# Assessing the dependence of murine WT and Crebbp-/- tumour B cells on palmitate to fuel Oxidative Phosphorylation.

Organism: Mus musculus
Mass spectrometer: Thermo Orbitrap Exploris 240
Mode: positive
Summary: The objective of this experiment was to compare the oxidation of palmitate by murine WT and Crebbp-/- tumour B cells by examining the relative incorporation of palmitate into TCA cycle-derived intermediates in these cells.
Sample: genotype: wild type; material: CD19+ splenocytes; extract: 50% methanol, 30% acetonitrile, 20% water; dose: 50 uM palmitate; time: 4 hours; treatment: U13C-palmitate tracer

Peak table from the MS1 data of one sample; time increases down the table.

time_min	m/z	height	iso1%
19.49	246.243	4.9e4	-
19.53	85.076	5.0e5	-
19.53	103.087	3.5e5	-
19.53	329.280	9.8e4	-
19.57	369.348	1.0e5	-
19.59	212.090	7.7e4	-
19.64	258.097	1.3e5	-
19.64	276.108	9.6e4	-
19.65	103.087	7.7e5	-
19.65	98.071	4.7e5	-
19.65	101.071	1.9e5	-
19.65	124.087	1.6e5	-
19.65	122.071	9.0e4	-
19.65	126.103	8.1e4	-
19.65	97.076	7.2e4	-
19.65	115.087	4.5e4	-
19.69	322.910	4.8e4	-
19.72	194.102	9.4e4	-
19.75	291.127	9.0e4	-
19.78	100.078	5.4e4	-
19.80	195.123	5.1e4	-
19.85	119.082	2.5e5	-
19.85	100.077	1.1e5	-
19.86	194.085	5.1e5	-
19.89	85.076	9.9e5	4
19.89	101.071	1.4e5	-
19.91	110.071	8.9e4	-
19.91	242.284	7.0e4	-
19.91	195.123	6.6e4	-
19.94	194.085	4.7e5	-
19.99	122.071	9.3e4	-
20.02	113.046	4.1e4	-
20.05	194.085	5.0e5	-
20.05	103.087	4.4e5	-
20.05	98.071	3.7e5	-
20.05	212.090	7.2e4	-
20.05	115.087	4.4e4	-
20.08	214.253	7.1e4	-
20.10	124.087	1.7e5	-
20.13	161.110	5.5e4	-
